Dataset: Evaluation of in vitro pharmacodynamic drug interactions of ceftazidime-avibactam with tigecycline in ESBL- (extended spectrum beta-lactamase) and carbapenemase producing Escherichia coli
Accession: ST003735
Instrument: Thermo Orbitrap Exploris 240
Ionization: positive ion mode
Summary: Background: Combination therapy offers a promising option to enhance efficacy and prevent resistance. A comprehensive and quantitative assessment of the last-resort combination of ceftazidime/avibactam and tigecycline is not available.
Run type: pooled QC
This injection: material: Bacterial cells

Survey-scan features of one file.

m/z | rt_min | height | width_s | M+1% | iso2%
262.1398 | 14.22 | 8.6e5 | 6 | 18 | -
532.2724 | 14.22 | 6.2e5 | 6 | 20 | -
718.8650 | 14.25 | 1.7e6 | 14 | 71 | -
428.7355 | 14.25 | 4.9e5 | 12 | - | -
217.1183 | 14.27 | 5.8e6 | 6 | 10 | -
287.1237 | 14.27 | 4.2e6 | 7 | 14 | -
104.0706 | 14.27 | 1.6e6 | 5 | - | -
173.1284 | 14.27 | 1.0e6 | 7 | 8 | -
163.1077 | 14.28 | 3.8e6 | 6 | 6 | -
573.2988 | 14.28 | 1.5e6 | 6 | 27 | -
84.0807 | 14.28 | 1.1e6 | 30 | - | -
128.0705 | 14.28 | 8.3e5 | 17 | - | -
347.1925 | 14.28 | 5.7e5 | 8 | 15 | -
222.6557 | 14.28 | 5.6e5 | 8 | 20 | -
333.1881 | 14.30 | 1.0e6 | 7 | 12 | 11
261.1557 | 14.30 | 9.1e5 | 6 | 13 | -
318.2135 | 14.30 | 8.9e5 | 6 | 18 | -
145.0971 | 14.30 | 6.4e5 | 7 | - | -
338.1822 | 14.31 | 3.4e6 | 6 | 15 | 2
118.0862 | 14.33 | 3.5e6 | 9 | - | -
104.0705 | 14.33 | 1.9e6 | 6 | - | -
494.3084 | 14.33 | 7.0e5 | 12 | 29 | -
275.2077 | 14.33 | 6.6e5 | 21 | 16 | -
90.0548 | 14.34 | 1.8e6 | 6 | - | -
258.1448 | 14.34 | 1.6e6 | 6 | 12 | -
86.0963 | 14.36 | 6.5e6 | 6 | - | -
570.7853 | 14.36 | 6.8e5 | 10 | 56 | -
377.2030 | 14.36 | 6.2e5 | 8 | - | -
285.1655 | 14.38 | 1.9e6 | 6 | 12 | -
669.3275 | 14.38 | 1.1e6 | 16 | 10 | -
669.6615 | 14.38 | 6.1e5 | 14 | - | -
72.0807 | 14.39 | 3.0e6 | 7 | - | -
297.0481 | 14.39 | 2.0e6 | 9 | 12 | -
190.6182 | 14.39 | 1.3e6 | 6 | 13 | -
328.0630 | 14.39 | 8.8e5 | 6 | - | -
652.8199 | 14.39 | 8.8e5 | 10 | 71 | -
310.1760 | 14.41 | 2.9e6 | 6 | 16 | -
668.9932 | 14.42 | 1.1e6 | 12 | - | -
447.2309 | 14.42 | 1.1e6 | 6 | 17 | -
699.8515 | 14.42 | 7.2e5 | 10 | 61 | -
104.0705 | 14.44 | 1.8e6 | 6 | - | -
74.0599 | 14.44 | 7.7e5 | 28 | - | -
590.8066 | 14.44 | 7.4e5 | 15 | 32 | -
118.0862 | 14.45 | 3.3e6 | 9 | - | -
90.0549 | 14.45 | 2.0e6 | 8 | - | -
190.6182 | 14.47 | 2.4e6 | 8 | 24 | -
322.7080 | 14.47 | 1.1e6 | 9 | 39 | -
89.1072 | 14.47 | 5.5e5 | 3 | - | -
199.1315 | 14.48 | 4.7e6 | 10 | 21 | -
391.1936 | 14.48 | 1.9e6 | 9 | 16 | -
319.1723 | 14.48 | 8.6e5 | 6 | 15 | -
269.1607 | 14.48 | 6.6e5 | 15 | 15 | -
419.2375 | 14.48 | 5.7e5 | 8 | 20 | -
360.1989 | 14.50 | 2.6e6 | 6 | 13 | -
591.3083 | 14.50 | 5.6e5 | 13 | - | -
397.2381 | 14.51 | 9.7e5 | 12 | - | -
89.1072 | 14.53 | 1.7e6 | 8 | 6 | -
397.2419 | 14.53 | 6.9e5 | 7 | - | -
133.1051 | 14.53 | 6.1e5 | 193 | - | -
700.4092 | 14.53 | 5.0e5 | 5 | 27 | -
208.6526 | 14.54 | 3.3e6 | 10 | 21 | -
416.2978 | 14.56 | 5.9e6 | 8 | 19 | 3
551.3029 | 14.56 | 2.0e6 | 5 | 31 | -
90.0548 | 14.56 | 1.9e6 | 7 | - | -
314.0981 | 14.56 | 1.3e6 | 10 | 18 | -
73.0840 | 14.56 | 9.3e5 | 10 | - | -
259.1288 | 14.56 | 8.2e5 | 6 | 14 | -
607.3155 | 14.56 | 5.2e5 | 5 | 31 | -
70.0650 | 14.57 | 3.5e6 | 10 | - | -
305.1585 | 14.57 | 1.5e6 | 6 | - | -
277.1525 | 14.57 | 1.1e6 | 5 | - | -
251.1664 | 14.57 | 7.6e5 | 7 | 21 | -
298.1371 | 14.57 | 5.6e5 | 9 | - | -
361.1828 | 14.57 | 5.0e5 | 7 | - | -
266.1661 | 14.59 | 1.2e6 | 15 | 24 | -
639.8122 | 14.60 | 7.8e5 | 13 | 32 | -
222.6557 | 14.60 | 6.9e5 | 7 | 23 | -
150.0582 | 14.64 | 2.7e6 | 38 | - | -
120.0654 | 14.64 | 1.6e6 | 36 | - | -
131.1178 | 14.64 | 9.3e5 | 258 | - | -
218.1499 | 14.65 | 4.1e6 | 6 | 9 | -
118.0862 | 14.65 | 3.4e6 | 16 | - | -
276.1661 | 14.65 | 2.2e6 | 6 | 12 | -
130.0861 | 14.65 | 2.2e6 | 91 | - | -
216.1342 | 14.65 | 1.1e6 | 6 | 15 | -
235.1422 | 14.65 | 6.9e5 | 6 | - | -
640.3139 | 14.65 | 6.0e5 | 9 | 13 | -
291.1661 | 14.68 | 8.8e5 | 7 | - | -
363.1873 | 14.68 | 5.9e5 | 8 | 23 | -
503.3186 | 14.73 | 8.4e5 | 7 | 27 | -
531.3246 | 14.73 | 8.3e5 | 15 | 24 | -
828.4020 | 14.73 | 8.3e5 | 12 | 75 | -
494.2462 | 14.73 | 7.2e5 | 11 | 42 | -
402.2096 | 14.73 | 6.0e5 | 8 | 21 | -
70.0650 | 14.74 | 3.6e6 | 6 | - | -
427.0951 | 14.74 | 7.4e5 | 6 | 14 | -
118.0862 | 14.76 | 3.3e6 | 6 | - | -
275.1714 | 14.76 | 3.0e6 | 6 | 12 | -
303.1774 | 14.76 | 2.3e6 | 6 | 13 | -
388.2919 | 14.76 | 9.6e5 | 8 | 25 | -
287.0638 | 14.76 | 4.9e5 | 9 | - | -
316.6899 | 14.77 | 1.9e6 | 9 | 27 | -
480.2393 | 14.79 | 8.4e5 | 13 | 72 | -
632.3722 | 14.79 | 5.3e5 | 9 | 28 | -
248.1605 | 14.81 | 2.9e6 | 6 | 10 | -
262.1397 | 14.84 | 4.4e6 | 6 | 12 | 2
719.8546 | 14.84 | 1.7e6 | 13 | 65 | -
287.1482 | 14.84 | 6.3e5 | 7 | 36 | -
573.2888 | 14.84 | 5.3e5 | 9 | 31 | 30
290.1458 | 14.85 | 5.0e6 | 6 | 11 | -
433.2040 | 14.85 | 8.2e5 | 6 | 14 | -
294.6767 | 14.85 | 5.3e5 | 7 | 21 | -
90.0549 | 14.87 | 1.7e6 | 8 | - | -
416.2979 | 14.87 | 1.6e6 | 7 | 23 | -
374.2761 | 14.87 | 1.4e6 | 7 | 21 | -
208.6526 | 14.87 | 1.1e6 | 9 | 21 | -
72.0807 | 14.88 | 3.7e6 | 26 | - | -
217.1182 | 14.88 | 1.2e6 | 6 | 10 | -
84.0807 | 14.88 | 8.8e5 | 24 | - | -
74.0599 | 14.88 | 6.3e5 | 32 | - | -
377.1666 | 14.90 | 8.0e5 | 6 | 17 | -
431.2359 | 14.90 | 6.8e5 | 6 | 17 | -
405.1980 | 14.90 | 6.6e5 | 6 | 18 | -
408.2039 | 14.90 | 5.3e5 | 7 | 36 | -
118.0862 | 14.91 | 3.3e6 | 6 | - | -
445.3131 | 14.91 | 6.9e5 | 6 | 25 | -
513.2722 | 14.91 | 5.5e5 | 10 | 54 | -
436.7328 | 14.94 | 7.5e5 | 13 | 13 | -
261.1557 | 14.96 | 9.5e5 | 6 | - | -
289.1618 | 14.96 | 6.7e5 | 6 | 12 | -
390.2095 | 14.96 | 4.9e5 | 6 | 19 | -
104.0705 | 14.98 | 1.7e6 | 14 | - | -
150.0582 | 14.99 | 2.3e6 | 4 | - | -
361.1829 | 14.99 | 2.2e6 | 6 | 14 | -
104.0705 | 15.04 | 1.8e6 | 38 | - | -
118.0861 | 15.05 | 3.4e6 | 97 | - | -
132.0654 | 15.05 | 1.2e6 | 170 | - | -
333.1767 | 15.05 | 5.6e5 | 6 | 13 | -
315.7002 | 15.07 | 5.9e5 | 9 | 29 | -
304.1614 | 15.08 | 5.2e6 | 6 | 12 | -
70.0650 | 15.08 | 3.3e6 | 30 | - | -
434.1769 | 15.08 | 8.3e5 | 6 | 16 | -
281.1514 | 15.08 | 5.4e5 | 7 | 11 | -
90.0548 | 15.10 | 1.8e6 | 27 | - | -
187.1076 | 15.11 | 1.4e6 | 7 | 8 | -
276.1552 | 15.13 | 6.0e6 | 6 | 11 | -
174.1348 | 15.14 | 2.8e6 | 5 | 8 | -
363.1873 | 15.14 | 5.9e5 | 6 | 18 | -
150.0582 | 15.16 | 2.3e6 | 8 | - | -
325.1604 | 15.16 | 1.0e6 | 5 | 13 | -
391.1823 | 15.16 | 7.4e5 | 5 | 11 | -
555.2882 | 15.17 | 6.3e5 | 9 | 55 | -
290.1457 | 15.20 | 6.7e5 | 6 | 14 | -
488.5710 | 15.20 | 6.4e5 | 23 | - | -
120.0807 | 15.22 | 1.3e6 | 92 | - | -
194.6495 | 15.24 | 9.2e5 | 9 | 23 | -
732.3521 | 15.24 | 8.4e5 | 20 | 67 | -
146.1287 | 15.28 | 2.0e6 | 7 | 7 | -
473.3444 | 15.28 | 1.3e6 | 9 | 28 | -
84.0807 | 15.31 | 6.9e5 | 10 | - | -
489.3392 | 15.34 | 7.2e5 | 7 | 20 | -
86.0963 | 15.36 | 6.3e6 | 12 | - | -
262.1509 | 15.36 | 9.4e5 | 6 | 14 | -
499.7541 | 15.36 | 6.1e5 | 18 | 50 | -
259.1709 | 15.36 | 5.5e5 | 8 | 21 | -
72.0807 | 15.37 | 2.9e6 | 13 | - | -
517.3342 | 15.37 | 2.0e6 | 8 | 28 | 4
494.2463 | 15.37 | 7.8e5 | 8 | 46 | -
383.2401 | 15.39 | 1.8e6 | 8 | 18 | -
528.7750 | 15.39 | 5.0e5 | 13 | 46 | -
150.0582 | 15.41 | 2.2e6 | 7 | - | -
703.3525 | 15.42 | 7.3e5 | 23 | - | -
84.0806 | 15.42 | 5.9e5 | 12 | - | -
433.2292 | 15.42 | 5.4e5 | 9 | 21 | -
234.1447 | 15.44 | 3.2e6 | 6 | 10 | -
117.0738 | 15.44 | 1.1e6 | 15 | - | -
436.7146 | 15.44 | 8.6e5 | 13 | 42 | -
74.0599 | 15.44 | 5.8e5 | 5 | - | -
166.0861 | 15.45 | 4.1e6 | 14 | - | -
86.0963 | 15.47 | 5.8e6 | 4 | - | -
555.2639 | 15.48 | 7.1e5 | 12 | 81 | -
703.0183 | 15.50 | 6.5e5 | 22 | - | -
462.2564 | 15.51 | 1.7e6 | 10 | 46 | -
215.6478 | 15.53 | 1.3e6 | 7 | 17 | -
150.0582 | 15.54 | 2.3e6 | 6 | - | -
273.0481 | 15.54 | 1.1e6 | 11 | 7 | -
72.0807 | 15.56 | 2.9e6 | 16 | - | -
416.2979 | 15.56 | 1.0e6 | 10 | 21 | -
381.2244 | 15.56 | 9.3e5 | 7 | 21 | -
208.6526 | 15.56 | 4.9e5 | 10 | 26 | -
86.0963 | 15.57 | 6.0e6 | 9 | - | -
547.2908 | 15.60 | 8.4e5 | 13 | 15 | -
70.0650 | 15.62 | 3.1e6 | 18 | - | -
293.1355 | 15.64 | 6.2e5 | 7 | 15 | -
74.0599 | 15.64 | 6.1e5 | 18 | - | -
704.8492 | 15.65 | 5.2e5 | 12 | 74 | -
618.8069 | 15.68 | 6.8e5 | 12 | 56 | -
582.2989 | 15.70 | 3.6e6 | 12 | 59 | -
150.0582 | 15.70 | 2.5e6 | 11 | - | -
86.0963 | 15.71 | 5.9e6 | 10 | - | -
90.0548 | 15.71 | 1.7e6 | 19 | - | -
186.1362 | 15.73 | 3.6e6 | 7 | 19 | -
402.2821 | 15.76 | 2.3e6 | 7 | 18 | -
201.6447 | 15.76 | 1.1e6 | 7 | 17 | -
104.0705 | 15.77 | 1.6e6 | 11 | - | -
84.0806 | 15.79 | 5.6e5 | 19 | - | -
458.7276 | 15.79 | 5.3e5 | 8 | 47 | -
70.0650 | 15.88 | 2.9e6 | 6 | - | -
86.0963 | 15.90 | 5.9e6 | 19 | - | -
526.2980 | 15.90 | 4.2e6 | 8 | 27 | 5
179.1284 | 15.91 | 2.3e6 | 4 | 11 | -
263.6528 | 15.91 | 9.6e5 | 7 | 32 | -
147.1127 | 15.93 | 2.7e6 | 73 | - | -
271.6615 | 15.93 | 5.6e5 | 7 | 19 | -
374.2884 | 15.93 | 5.4e5 | 8 | - | -
90.0548 | 15.94 | 1.8e6 | 8 | - | -
179.1284 | 15.96 | 3.2e6 | 5 | 19 | -
375.2731 | 15.96 | 1.4e6 | 7 | - | -
396.2581 | 15.96 | 6.2e5 | 7 | 19 | -
246.1811 | 15.97 | 1.6e6 | 9 | 12 | -
84.0806 | 15.97 | 6.7e5 | 13 | - | -
72.0807 | 15.99 | 3.0e6 | 18 | - | -
381.2243 | 15.99 | 2.2e6 | 8 | 21 | -
104.0705 | 15.99 | 1.6e6 | 30 | - | -
461.3079 | 15.99 | 6.0e5 | 7 | 26 | -
70.0650 | 16.01 | 3.2e6 | 11 | - | -
225.1444 | 16.01 | 5.8e5 | 7 | - | -
72.0806 | 16.02 | 2.5e6 | 7 | - | -
259.1708 | 16.04 | 6.2e6 | 7 | 23 | -
250.6575 | 16.04 | 6.0e5 | 7 | 18 | -
150.0582 | 16.08 | 2.2e6 | 4 | - | -
86.0963 | 16.10 | 5.9e6 | 9 | - | -
90.0548 | 16.10 | 1.7e6 | 33 | - | -
74.0599 | 16.11 | 6.6e5 | 23 | - | -
402.2822 | 16.13 | 4.4e6 | 8 | 19 | 2
201.6448 | 16.14 | 2.7e6 | 7 | 19 | -
284.1716 | 16.14 | 1.2e6 | 9 | - | -
117.0742 | 16.14 | 9.3e5 | 6 | - | -
84.0806 | 16.14 | 5.1e5 | 4 | - | -
234.0608 | 16.17 | 1.9e6 | 7 | 8 | -
146.0447 | 16.17 | 8.9e5 | 7 | - | -
216.0502 | 16.17 | 6.1e5 | 7 | 11 | -
86.0963 | 16.19 | 5.6e6 | 6 | - | -
70.0650 | 16.21 | 3.0e6 | 11 | - | -
117.0738 | 16.21 | 9.9e5 | 13 | - | -
86.0963 | 16.22 | 5.4e6 | 5 | - | -
130.0861 | 16.22 | 1.2e6 | 85 | - | -
461.3080 | 16.24 | 7.8e5 | 7 | 19 | -
84.0807 | 16.24 | 5.2e5 | 18 | - | -
369.1260 | 16.27 | 8.6e5 | 6 | 13 | 12
674.8388 | 16.27 | 7.6e5 | 14 | 64 | -
309.1718 | 16.30 | 7.6e5 | 8 | 36 | -
86.0963 | 16.31 | 5.6e6 | 6 | - | -
433.2293 | 16.33 | 6.1e5 | 6 | 24 | -
150.0582 | 16.34 | 2.2e6 | 10 | - | -
388.2918 | 16.34 | 8.5e5 | 9 | 22 | -
229.1479 | 16.38 | 5.1e5 | 8 | 23 | -
312.1777 | 16.39 | 4.0e6 | 6 | 13 | 1
156.5925 | 16.39 | 8.9e5 | 7 | 12 | -
86.0963 | 16.41 | 5.5e6 | 7 | - | -
173.1340 | 16.42 | 4.9e5 | 7 | 19 | -
74.0599 | 16.44 | 5.7e5 | 5 | - | -
447.2350 | 16.50 | 2.9e6 | 7 | 24 | 4
86.0963 | 16.53 | 5.5e6 | 6 | - | -
438.2710 | 16.53 | 8.4e5 | 8 | 29 | -
374.2761 | 16.54 | 4.5e6 | 8 | 17 | -
166.0862 | 16.57 | 4.2e6 | 21 | - | -
72.0807 | 16.57 | 2.9e6 | 26 | - | -
150.0582 | 16.57 | 2.2e6 | 9 | - | -
104.0705 | 16.57 | 1.6e6 | 15 | - | -
74.0599 | 16.57 | 5.8e5 | 7 | - | -
86.0964 | 16.59 | 5.6e6 | 6 | - | -
118.0862 | 16.59 | 3.1e6 | 6 | - | -
70.0650 | 16.59 | 3.0e6 | 14 | - | -
266.1612 | 16.59 | 1.5e6 | 7 | 13 | -
120.0807 | 16.59 | 1.3e6 | 24 | - | -
285.1689 | 16.59 | 7.7e5 | 7 | - | -
86.0963 | 16.62 | 5.7e6 | 4 | - | -
413.2143 | 16.62 | 2.0e6 | 6 | 20 | -
74.0599 | 16.64 | 6.0e5 | 11 | - | -
86.0963 | 16.67 | 5.1e6 | 5 | - | -
110.0086 | 16.68 | 3.4e6 | 3 | 4 | 18
169.0457 | 16.70 | 9.9e5 | 4 | 7 | 14
110.0086 | 16.71 | 4.0e6 | 9 | 3 | 15
265.0155 | 16.71 | 1.4e6 | 9 | 23 | 30
241.9995 | 16.71 | 1.4e6 | 9 | 23 | 28
128.0191 | 16.71 | 1.3e6 | 12 | 14 | -
223.9890 | 16.71 | 1.2e6 | 9 | 22 | 31
123.0402 | 16.71 | 9.6e5 | 11 | 5 | 15
73.5317 | 16.71 | 5.3e5 | 9 | - | -
86.0963 | 16.73 | 5.1e6 | 4 | - | -
150.0582 | 16.73 | 2.0e6 | 7 | 7 | -
111.0094 | 16.73 | 5.1e5 | 10 | - | -
152.0363 | 16.76 | 1.5e6 | 10 | - | -
169.0457 | 16.76 | 8.2e5 | 4 | 17 | -
86.0963 | 16.79 | 5.4e6 | 6 | - | -
166.0861 | 16.79 | 3.7e6 | 11 | - | -
70.0650 | 16.81 | 2.9e6 | 6 | - | -
104.0705 | 16.84 | 1.5e6 | 4 | - | -
150.0582 | 16.85 | 2.1e6 | 8 | - | -
90.0548 | 16.85 | 1.6e6 | 16 | - | -
86.0963 | 16.87 | 5.5e6 | 4 | - | -
86.0963 | 16.91 | 5.9e6 | 8 | - | -
118.0861 | 16.93 | 3.0e6 | 14 | - | -
413.2254 | 16.94 | 1.7e6 | 7 | 17 | -
683.8238 | 16.94 | 7.4e5 | 19 | 72 | -
120.0807 | 16.96 | 1.2e6 | 35 | - | -
118.0861 | 16.99 | 3.1e6 | 4 | - | -
266.1611 | 16.99 | 1.5e6 | 9 | 18 | -
284.1631 | 16.99 | 7.4e5 | 10 | - | -
166.0861 | 17.01 | 4.0e6 | 24 | - | -
150.0582 | 17.01 | 2.5e6 | 12 | - | -
104.0705 | 17.01 | 1.5e6 | 22 | - | -
589.3048 | 17.01 | 5.7e5 | 7 | 35 | 16
156.0766 | 17.02 | 3.5e6 | 10 | 7 | -
567.3357 | 17.02 | 7.4e5 | 6 | 33 | -
285.1688 | 17.04 | 1.6e6 | 9 | 8 | -
306.1534 | 17.04 | 1.2e6 | 10 | 17 | -
322.1274 | 17.04 | 6.3e5 | 10 | 12 | -
84.0807 | 17.04 | 5.0e5 | 15 | - | -
86.0963 | 17.07 | 5.6e6 | 9 | - | -
70.0650 | 17.08 | 3.0e6 | 18 | - | -
369.1992 | 17.10 | 5.0e5 | 8 | 14 | -
147.1127 | 17.11 | 1.9e6 | 15 | - | -
86.0963 | 17.13 | 5.4e6 | 5 | - | -
491.7875 | 17.16 | 1.0e6 | 14 | 48 | -
90.0548 | 17.17 | 1.7e6 | 9 | - | -
150.0582 | 17.19 | 2.2e6 | 9 | - | -
86.0963 | 17.25 | 5.2e6 | 9 | - | -
147.1127 | 17.25 | 1.8e6 | 48 | - | -
72.0807 | 17.27 | 2.6e6 | 11 | - | -
404.2502 | 17.36 | 1.4e6 | 10 | 18 | -
120.0807 | 17.36 | 1.2e6 | 17 | - | -
104.0705 | 17.37 | 1.5e6 | 14 | - | -
70.0650 | 17.39 | 3.0e6 | 6 | - | -
376.2553 | 17.45 | 8.6e5 | 24 | 21 | -
123.0844 | 17.45 | 6.9e5 | 65 | - | -
86.0963 | 17.47 | 5.4e6 | 9 | - | -
72.0807 | 17.47 | 2.7e6 | 12 | - | -
118.0861 | 17.48 | 3.2e6 | 9 | - | -
70.0650 | 17.48 | 2.9e6 | 5 | - | -
438.2708 | 17.48 | 2.7e6 | 12 | 23 | 4
219.6391 | 17.48 | 7.6e5 | 14 | 22 | -
166.0861 | 17.51 | 4.0e6 | 18 | - | -
118.0861 | 17.59 | 3.2e6 | 20 | - | -
86.0963 | 17.61 | 5.3e6 | 7 | - | -
132.0654 | 17.61 | 1.0e6 | 12 | - | -
72.0806 | 17.65 | 2.6e6 | 5 | - | -
166.0861 | 17.67 | 4.0e6 | 13 | - | -
104.0705 | 17.67 | 1.5e6 | 94 | - | -
100.0756 | 17.70 | 7.4e5 | 52 | - | -
86.0963 | 17.82 | 5.1e6 | 6 | - | -
150.0582 | 17.82 | 2.4e6 | 25 | - | -
72.0807 | 17.84 | 2.5e6 | 7 | - | -
72.0806 | 17.91 | 2.6e6 | 8 | - | -
86.0963 | 17.93 | 4.7e6 | 6 | - | -
132.0654 | 17.93 | 1.0e6 | 15 | - | -
117.0738 | 17.93 | 9.9e5 | 7 | - | -
118.0861 | 17.94 | 3.1e6 | 15 | - | -
70.0650 | 17.94 | 3.1e6 | 41 | - | -
150.0582 | 17.94 | 2.4e6 | 14 | - | -
86.0963 | 17.96 | 5.0e6 | 7 | - | -
120.0654 | 17.96 | 1.5e6 | 33 | - | -
72.0807 | 18.02 | 2.4e6 | 3 | - | -
120.0806 | 18.02 | 1.3e6 | 10 | - | -
74.0599 | 18.02 | 6.2e5 | 11 | - | -
90.0548 | 18.04 | 1.9e6 | 47 | - | -
72.0807 | 18.07 | 2.4e6 | 12 | - | -
86.0963 | 18.08 | 4.8e6 | 10 | - | -
90.0548 | 18.08 | 1.8e6 | 6 | - | -
118.0861 | 18.10 | 2.9e6 | 6 | - | -
86.0963 | 18.14 | 4.4e6 | 3 | - | -
150.0582 | 18.16 | 2.3e6 | 8 | - | -
120.0808 | 18.16 | 1.1e6 | 10 | - | -
147.1127 | 18.16 | 1.0e6 | 38 | - | -
74.0600 | 18.17 | 5.2e5 | 7 | - | -
86.0963 | 18.19 | 4.3e6 | 3 | - | -
90.0548 | 18.21 | 1.8e6 | 10 | - | -
86.0963 | 18.25 | 4.5e6 | 7 | - | -
132.0654 | 18.25 | 9.9e5 | 8 | - | -
130.0861 | 18.25 | 6.7e5 | 61 | - | -
132.1018 | 18.30 | 6.2e6 | 6 | - | -
72.0807 | 18.30 | 2.3e6 | 8 | - | -
90.0549 | 18.30 | 1.8e6 | 12 | - | -
150.0582 | 18.31 | 2.3e6 | 5 | - | -
118.0861 | 18.33 | 2.8e6 | 15 | - | -
86.0963 | 18.35 | 4.1e6 | 5 | - | -
132.0654 | 18.39 | 9.8e5 | 6 | - | -
120.0654 | 18.41 | 1.4e6 | 14 | - | -
74.0599 | 18.41 | 5.3e5 | 17 | - | -
72.0807 | 18.44 | 2.3e6 | 25 | - | -
132.1017 | 18.45 | 6.2e6 | 9 | - | -
86.0963 | 18.45 | 4.3e6 | 13 | - | -
150.0582 | 18.45 | 2.3e6 | 9 | - | -
132.0654 | 18.45 | 1.1e6 | 7 | - | -
117.0738 | 18.45 | 9.8e5 | 21 | - | -
150.0582 | 18.55 | 2.3e6 | 6 | - | -
132.1018 | 18.56 | 6.2e6 | 10 | - | -
86.0963 | 18.62 | 4.1e6 | 4 | - | -
90.0549 | 18.67 | 1.9e6 | 26 | - | -
